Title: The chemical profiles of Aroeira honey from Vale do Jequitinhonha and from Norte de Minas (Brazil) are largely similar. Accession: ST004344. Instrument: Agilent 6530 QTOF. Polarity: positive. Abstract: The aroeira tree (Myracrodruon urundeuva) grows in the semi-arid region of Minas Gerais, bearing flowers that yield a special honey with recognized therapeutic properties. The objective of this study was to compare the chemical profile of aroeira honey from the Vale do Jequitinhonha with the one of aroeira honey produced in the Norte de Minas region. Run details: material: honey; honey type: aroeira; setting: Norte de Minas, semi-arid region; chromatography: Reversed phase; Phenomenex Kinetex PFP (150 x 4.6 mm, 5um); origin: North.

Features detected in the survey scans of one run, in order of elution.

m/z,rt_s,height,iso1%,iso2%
143.034,350,9.9e2,-,-
121.029,351,2.7e3,-,-
122.097,351,2.5e3,-,-
251.168,351,1.8e3,-,-
114.945,351,1.1e3,-,-
241.114,351,1.0e3,-,-
392.288,351,9.9e2,-,-
104.010,351,1.0e3,-,-
169.016,351,1.0e3,-,-
365.106,353,1.4e3,-,-
245.076,353,1.2e3,-,-
254.994,353,1.0e3,-,-
322.129,353,3.1e3,-,-
414.270,353,1.9e3,-,-
140.986,353,1.1e3,-,-
219.051,354,1.3e3,-,-
393.299,354,2.6e3,-,-
339.157,354,1.9e3,-,-
381.145,355,2.4e3,-,-
160.075,355,2.3e3,-,-
142.088,356,1.2e3,-,-
122.056,356,1.2e3,-,-
126.969,356,1.2e3,-,-
114.951,356,1.1e3,-,-
383.146,356,2.2e3,30,-
119.050,356,1.4e3,-,-
236.150,356,1.2e3,-,-
166.959,356,1.0e3,-,-
123.045,357,3.8e3,-,-
265.024,357,1.9e3,-,-
170.997,357,1.3e3,-,-
244.941,357,1.8e3,-,-
378.155,357,9.9e2,-,-
109.944,358,1.7e3,-,-
147.045,358,1.3e3,-,-
109.102,358,1.1e3,-,-
122.097,358,2.7e3,-,-
120.081,358,1.5e3,-,-
243.940,358,1.0e3,-,-
149.060,359,1.6e3,-,-
150.056,359,1.6e3,-,-
184.133,360,1.1e3,-,-
122.968,360,1.9e3,-,-
180.088,360,1.0e3,-,-
233.157,361,2.1e3,-,-
166.961,361,1.1e3,-,-
322.130,361,2.1e3,25,-
188.070,362,2.2e3,-,-
111.045,362,1.3e3,-,-
193.930,362,1.0e3,-,-
527.389,363,9.8e2,-,-
140.958,363,1.7e3,-,-
310.131,364,1.4e3,-,-
158.061,364,1.0e3,-,-
236.152,364,9.8e2,-,-
511.195,364,1.3e3,-,-
206.118,365,4.0e3,-,-
365.109,365,1.3e3,-,-
254.997,365,1.1e3,-,-
368.171,365,2.4e3,-,-
441.301,365,9.8e2,-,-
132.103,366,9.9e2,-,-
289.126,366,9.8e2,-,-
289.129,367,1.3e3,-,-
174.993,369,1.1e3,-,-
126.965,369,1.1e3,-,-
110.977,369,2.3e3,-,-
490.194,369,1.9e3,-,-
136.063,369,1.7e3,-,-
162.131,369,1.0e3,-,-
324.145,370,2.5e3,33,-
130.028,370,9.8e2,-,-
282.124,370,1.7e3,-,-
122.097,371,2.7e3,-,-
393.297,371,2.7e3,-,-
311.075,371,1.9e3,-,-
122.968,371,1.8e3,-,-
109.945,371,1.4e3,-,-
273.185,371,1.3e3,-,-
179.070,371,1.1e3,-,-
255.270,371,1.0e3,-,-
149.061,371,1.9e3,-,-
329.172,371,1.9e3,-,-
122.053,372,9.8e2,-,-
107.050,372,1.1e3,-,-
241.944,373,2.2e3,-,-
173.072,373,2.1e3,-,-
351.120,373,1.5e3,-,-
254.995,373,1.2e3,-,-
126.949,373,1.2e3,-,-
194.118,374,3.0e3,-,-
135.044,374,1.7e3,-,-
141.959,374,1.5e3,-,-
124.991,374,1.1e3,-,-
241.029,374,1.1e3,-,-
120.907,374,1.0e3,-,-
233.157,375,1.6e3,-,-
220.097,375,1.4e3,-,-
248.150,375,1.1e3,-,-
150.092,375,9.9e2,-,-
264.124,375,2.5e3,-,-
136.078,375,1.4e3,-,-
180.103,375,1.1e3,-,-
154.977,375,1.1e3,-,-
232.096,376,1.4e3,-,-
324.144,376,2.5e3,-,-
143.072,376,1.3e3,-,-
141.001,376,1.2e3,-,-
179.072,376,9.8e2,-,-
131.070,377,1.5e3,-,-
159.070,377,1.0e3,-,-
282.134,377,9.9e2,-,-
132.081,377,3.3e3,-,-
140.985,377,1.1e3,-,-
207.149,377,1.0e3,-,-
144.981,377,1.0e3,-,-
165.055,378,1.9e3,-,-
127.072,378,1.2e3,-,-
135.069,378,1.2e3,-,-
115.054,378,1.1e3,-,-
140.957,378,1.3e3,-,-
123.045,379,1.4e3,-,-
253.154,381,1.1e3,-,-
137.965,381,1.4e3,-,-
216.980,381,1.0e3,-,-
409.197,382,1.8e3,29,-
311.074,382,3.3e3,-,-
219.049,383,1.3e3,-,-
110.976,383,2.6e3,-,-
152.982,383,1.2e3,-,-
440.153,384,3.6e3,35,-
418.170,384,2.9e3,-,-
144.103,384,1.2e3,-,-
216.125,384,1.0e3,-,-
166.074,385,2.4e3,-,-
114.951,385,1.2e3,-,-
232.099,385,1.1e3,-,-
114.092,385,1.2e3,-,-
111.044,386,1.4e3,-,-
122.097,387,3.9e3,-,-
109.944,387,1.3e3,-,-
140.956,387,1.2e3,-,-
245.079,387,1.0e3,-,-
136.077,387,1.2e3,-,-
174.993,387,1.1e3,-,-
311.074,388,3.5e3,34,-
296.076,388,1.6e3,-,-
123.081,388,1.0e3,-,-
135.047,389,1.1e3,-,-
353.303,389,1.3e3,-,-
100.957,390,2.0e3,-,-
418.033,390,1.5e3,-,-
274.108,390,1.2e3,-,-
412.093,390,1.1e3,-,-
218.083,390,1.3e3,-,-
166.959,390,1.0e3,-,-
156.139,391,4.1e3,-,-
202.086,391,3.9e3,-,-
246.114,391,2.6e3,-,-
217.107,391,2.0e3,-,-
274.109,391,1.7e3,-,-
202.144,391,1.7e3,-,-
170.996,391,1.4e3,-,-
388.081,391,1.0e3,-,-
236.148,391,9.8e2,-,-
144.081,391,1.4e3,-,-
178.123,392,1.6e3,-,-
402.064,392,1.6e3,-,-
208.098,392,2.8e3,-,-
162.090,392,2.3e3,-,-
418.038,392,1.4e3,-,-
143.058,392,1.2e3,-,-
140.961,392,1.0e3,-,-
220.096,392,1.0e3,-,-
234.148,392,9.8e2,-,-
127.040,393,3.0e3,-,-
130.066,393,2.1e3,-,-
179.090,393,1.3e3,-,-
464.066,393,1.1e3,-,-
313.136,393,3.1e3,-,-
283.137,393,2.4e3,-,-
276.056,393,1.4e3,-,-
176.154,393,1.1e3,-,-
280.118,393,1.1e3,-,-
190.087,393,1.1e3,-,-
693.219,394,1.6e3,-,-
150.093,394,1.3e3,-,-
174.991,394,1.1e3,-,-
268.119,394,1.6e3,-,-
501.162,394,1.3e3,-,-
315.158,394,1.3e3,-,-
164.987,394,1.2e3,-,-
464.061,394,1.1e3,-,-
121.030,395,2.7e3,17,-
279.160,395,2.5e3,-,-
501.155,395,1.5e3,-,-
289.120,395,1.3e3,-,-
382.059,395,1.1e3,-,-
196.130,395,9.9e2,-,-
148.076,396,3.8e3,-,-
332.113,396,2.9e3,-,-
162.092,396,2.1e3,-,-
387.162,396,1.5e3,-,-
315.104,396,1.5e3,-,-
331.149,396,1.2e3,-,-
405.173,396,1.2e3,-,-
255.984,396,2.8e3,-,-
332.109,396,2.5e3,36,-
353.132,396,1.9e3,-,-
549.175,396,1.4e3,-,-
556.173,396,1.4e3,-,-
539.160,396,1.4e3,-,-
133.084,396,1.3e3,-,-
520.204,397,2.5e3,34,-
518.213,397,2.1e3,-,-
385.088,397,1.8e3,-,-
528.145,397,1.7e3,-,-
315.108,397,1.6e3,-,-
553.144,397,1.4e3,-,-
407.067,397,1.2e3,-,-
578.158,397,1.2e3,-,-
257.980,397,1.2e3,-,-
234.061,397,1.1e3,-,-
421.063,397,9.9e2,-,-
391.097,397,2.2e3,-,-
101.039,397,1.5e3,-,-
392.098,397,1.3e3,-,-
102.047,398,4.2e3,-,-
339.106,398,3.1e3,-,-
375.123,398,1.7e3,-,-
117.058,398,1.6e3,-,-
264.055,398,1.4e3,-,-
470.166,398,1.1e3,-,-
365.106,398,4.3e3,-,-
167.034,398,1.7e3,-,-
250.039,398,1.6e3,-,-
287.109,398,1.6e3,-,-
144.981,399,1.3e3,-,-
406.112,399,1.1e3,-,-
186.151,399,1.3e3,-,-
311.073,400,1.6e3,-,-
303.116,400,1.1e3,-,-
109.944,400,1.0e3,-,-
137.966,400,1.0e3,-,-
320.125,400,3.3e3,-,-
134.894,401,1.3e3,-,-
165.901,401,1.1e3,-,-
302.115,401,2.9e3,-,-
273.095,401,1.5e3,-,-
315.158,401,1.2e3,-,-
152.059,401,1.1e3,-,-
154.977,402,1.0e3,-,-
216.124,402,1.1e3,-,-
246.116,403,1.5e3,-,-
202.107,403,2.9e3,-,-
174.991,403,1.1e3,-,-
189.067,404,3.6e3,-,-
184.097,404,2.2e3,-,-
162.130,404,1.3e3,-,-
176.071,404,1.1e3,-,-
136.076,404,1.5e3,-,-
178.124,404,1.0e3,-,-
134.940,405,1.1e3,-,-
943.992,405,1.1e3,-,-
140.999,405,1.0e3,-,-
138.092,406,2.3e3,-,-
120.953,406,1.4e3,-,-
157.142,406,1.1e3,-,-
446.202,406,1.3e3,-,-
146.062,406,1.2e3,-,-
322.129,406,1.1e3,-,-
114.950,407,1.1e3,-,-
441.298,407,1.1e3,-,-
150.110,408,1.0e3,-,-
304.126,408,9.8e2,-,-
279.162,409,1.2e3,-,-
125.024,410,2.7e3,-,-
141.959,410,1.4e3,-,-
156.078,410,1.2e3,-,-
110.071,410,3.3e3,-,-
170.996,410,1.4e3,-,-
395.181,410,9.9e2,-,-
240.943,411,3.0e3,-,-
126.968,411,1.5e3,-,-
180.977,411,1.2e3,-,-
353.303,411,1.5e3,-,-
365.104,411,1.4e3,-,-
217.064,411,1.3e3,-,-
217.105,412,3.6e3,-,-
127.073,412,1.3e3,-,-
329.170,412,1.3e3,-,-
417.237,412,1.2e3,-,-
227.127,412,1.0e3,-,-
252.125,412,1.0e3,-,-
221.094,412,2.7e3,-,-
298.130,412,1.8e3,-,-
243.941,412,1.1e3,-,-
144.103,412,1.1e3,-,-
122.057,412,1.0e3,-,-
132.045,413,3.0e3,-,-
140.958,413,1.4e3,-,-
157.076,413,1.1e3,-,-
284.149,413,2.8e3,-,-
262.108,413,1.1e3,-,-
188.071,414,1.1e3,-,-
136.076,414,3.2e3,-,-
262.145,414,1.5e3,-,-
109.945,414,1.4e3,-,-
120.046,414,1.1e3,-,-
192.066,414,1.1e3,-,-
315.152,414,1.0e3,-,-
146.060,415,2.6e3,-,-
179.072,415,1.2e3,-,-
160.077,415,4.2e3,-,-
158.061,415,2.9e3,-,-
121.088,415,1.3e3,-,-
137.062,415,1.1e3,-,-
339.155,415,1.1e3,-,-
111.045,416,1.8e3,-,-
341.120,416,2.6e3,-,-
152.981,416,1.7e3,-,-
202.145,416,1.6e3,-,-
244.944,416,1.3e3,-,-
176.091,416,1.0e3,-,-
158.997,417,1.1e3,-,-
139.039,417,1.0e3,-,-
341.125,417,2.0e3,26,-
120.907,417,1.2e3,-,-
307.130,417,1.0e3,-,-
245.100,418,2.4e3,-,-
250.106,418,1.6e3,-,-
107.071,418,1.3e3,-,-
204.102,418,1.3e3,-,-
113.061,418,1.1e3,-,-
121.083,418,1.0e3,-,-
129.103,418,1.3e3,-,-
331.100,418,1.1e3,-,-
122.968,419,1.9e3,-,-
307.127,419,1.1e3,-,-
221.092,420,2.5e3,-,-
284.147,421,1.9e3,-,-
152.904,421,1.5e3,-,-
141.959,421,1.4e3,-,-
227.125,421,1.3e3,-,-
216.978,421,1.1e3,-,-
116.071,422,1.3e3,-,-
133.928,422,2.1e3,-,-
118.919,423,3.3e3,-,-
134.942,423,1.0e3,-,-
395.183,423,1.2e3,-,-
419.313,423,1.2e3,-,-
196.099,423,1.1e3,-,-
219.048,423,1.1e3,-,-
260.092,424,1.6e3,-,-
231.085,424,1.2e3,-,-
446.203,424,1.2e3,-,-
132.081,425,2.4e3,-,-
289.155,426,1.7e3,-,-
279.163,426,1.2e3,-,-
122.056,426,1.1e3,-,-
279.160,426,2.2e3,-,-
280.119,426,1.2e3,-,-
441.801,426,1.0e3,-,-
123.099,427,1.8e3,-,-
512.374,428,2.2e3,-,-
513.375,428,1.3e3,-,-
140.956,428,1.3e3,-,-
174.993,428,9.8e2,-,-
190.088,428,1.7e3,-,-
107.050,428,1.3e3,-,-
331.130,429,1.8e3,-,-
276.128,429,1.2e3,-,-
349.141,429,1.4e3,-,-
303.145,429,1.4e3,-,-
121.029,430,2.6e3,-,-
273.185,430,1.2e3,-,-
167.033,430,1.2e3,-,-
105.034,430,1.1e3,-,-
107.086,430,1.0e3,-,-
248.130,430,1.0e3,-,-
149.061,430,2.3e3,-,-
234.150,430,1.0e3,-,-
154.975,430,1.0e3,-,-
254.993,430,9.9e2,-,-
273.095,431,1.8e3,-,-
122.967,431,1.3e3,-,-
265.026,431,1.1e3,-,-
315.157,431,1.9e3,-,-
241.944,432,2.2e3,-,-
339.108,432,1.3e3,-,-
244.942,433,2.1e3,-,-
178.085,433,1.4e3,-,-
158.154,433,1.1e3,-,-
284.093,433,9.8e2,-,-
310.130,434,3.2e3,-,-
285.153,434,3.2e3,-,-
123.117,434,1.6e3,-,-
134.098,434,1.0e3,-,-
173.108,434,1.5e3,-,-
268.141,435,1.2e3,-,-
